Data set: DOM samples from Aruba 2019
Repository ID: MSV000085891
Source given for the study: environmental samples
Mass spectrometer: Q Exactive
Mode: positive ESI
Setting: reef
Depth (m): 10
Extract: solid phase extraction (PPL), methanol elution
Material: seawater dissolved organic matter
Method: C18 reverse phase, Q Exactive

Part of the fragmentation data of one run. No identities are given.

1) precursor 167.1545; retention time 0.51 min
m/z,relative abundance
84.9602,100
167.1542,78
102.9706,26
120.9810,16
143.9969,6
125.0709,4
125.9863,3

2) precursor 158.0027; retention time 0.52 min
m/z,relative abundance
125.0026,100
106.9922,94
97.0079,59
78.9976,23

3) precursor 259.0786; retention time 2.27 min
m/z,relative abundance
259.0790,100
167.0707,4
195.0650,4
93.0704,4
139.0753,4
149.0600,3
105.0702,3
201.0735,3
214.1439,3
181.0861,3
107.0493,3
135.0808,3
107.0859,3
241.0695,3

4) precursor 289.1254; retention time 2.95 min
m/z,relative abundance
289.1243,100
109.0651,3
271.1437,3
271.1085,3
254.1088,3
107.0859,3
121.0650,3
161.0964,2
123.0807,2
81.0705,2
85.0653,2
95.0496,2
111.0807,2
179.0705,2

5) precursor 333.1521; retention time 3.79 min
m/z,relative abundance
315.1281,100
298.1366,75
287.1320,73
119.0854,68
227.1071,63
298.1002,62
109.0652,61
173.0967,61
280.1259,59
83.0498,58
147.0805,56
241.1228,54
252.0950,54
315.1667,51

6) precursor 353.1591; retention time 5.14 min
m/z,relative abundance
353.1577,100
335.1500,78
317.1381,71
289.1430,67
271.1331,56
243.1378,45
247.1324,43
307.1537,37
229.1226,36
159.1167,35
119.0855,35
201.1274,35
109.0651,33
336.1488,32

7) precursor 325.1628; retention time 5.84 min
m/z,relative abundance
325.1619,100
307.1534,13
289.1432,11
261.1478,10
201.1276,8
121.0651,7
243.1379,7
119.0855,7
107.0860,7
159.1171,7
149.0963,7
109.0652,6
265.1422,6
123.0807,6

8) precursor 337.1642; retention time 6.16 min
m/z,relative abundance
337.1630,100
319.1532,49
273.1485,40
301.1436,32
291.1592,29
301.1798,27
213.1273,24
119.0857,24
95.0861,23
231.1374,23
93.0704,22
255.1379,22
319.1897,22
145.1012,22

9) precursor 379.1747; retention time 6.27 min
m/z,relative abundance
379.1724,100
315.1593,27
361.1640,27
297.1486,26
343.1530,21
333.1691,18
107.0856,17
171.1164,17
255.1378,16
269.1535,16
119.0860,16
157.1013,15
362.1667,14
145.1009,14

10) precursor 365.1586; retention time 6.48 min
m/z,relative abundance
365.1574,100
347.1862,19
329.1753,14
347.1488,13
301.1436,11
301.1796,11
119.0857,11
329.1385,10
319.1535,10
115.0755,9
159.1167,9
255.1380,9
171.1167,9
109.0650,9

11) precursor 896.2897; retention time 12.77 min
m/z,relative abundance
299.0618,100
355.0699,63
91.0579,52
359.0282,45
167.0555,31
285.0096,31
429.0890,27
149.0450,16
418.9946,16
281.0497,13
344.9760,11
225.0420,10
415.0392,9
373.0814,8

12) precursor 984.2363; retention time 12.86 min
m/z,relative abundance
91.0579,100
299.0614,86
355.0705,71
167.0553,70
418.9949,66
359.0281,61
149.0450,55
475.0038,31
285.0097,30
415.0381,30
239.0940,29
225.0423,26
344.9771,24
223.0639,19

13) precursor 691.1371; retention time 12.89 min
m/z,relative abundance
691.1380,100
358.0679,18
357.0674,16
91.0579,15
301.0597,12
302.0597,10
359.0666,9
287.0066,8
288.0075,7
360.0637,7
356.0685,6
286.0106,5
376.0874,4
225.0624,4

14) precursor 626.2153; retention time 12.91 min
m/z,relative abundance
355.0697,100
299.0618,73
91.0579,66
285.0097,54
223.0636,51
359.0281,38
225.0431,34
371.1025,28
268.9776,17
281.0517,16
167.0556,15
429.0875,14
373.0812,13
303.0176,9

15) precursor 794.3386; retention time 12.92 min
m/z,relative abundance
421.0409,100
153.0698,71
463.0878,67
423.0201,62
405.0097,60
152.0620,42
345.0095,38
268.9783,29
441.0304,27
167.0856,19
363.0200,18
439.0513,18
387.0559,12
288.9683,12

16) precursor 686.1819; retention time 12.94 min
m/z,relative abundance
299.0618,100
355.0700,81
225.0429,40
223.0638,39
91.0579,32
285.0098,29
281.0510,12
359.0285,12
373.0804,10
371.1021,10
429.0893,9
227.0220,9
268.9784,9
283.0299,9

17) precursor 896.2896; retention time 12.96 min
m/z,relative abundance
299.0618,100
245.0659,65
359.0283,41
91.0580,37
167.0553,32
299.0948,29
225.0430,25
149.0449,22
355.0698,22
269.1024,21
239.0946,18
429.0888,17
227.0551,17
285.0095,15

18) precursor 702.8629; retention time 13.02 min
m/z,relative abundance
226.9514,100
158.9641,58
90.9772,49
362.9262,13
430.9155,4
294.9383,3

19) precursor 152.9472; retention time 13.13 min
m/z,relative abundance
111.9686,100
89.0024,93
117.9599,46
98.0077,44
135.9702,27
129.9790,25
100.0146,24
88.9530,24
130.0168,22
88.0047,19
102.9489,13
101.0116,13
112.0182,13
147.9671,12
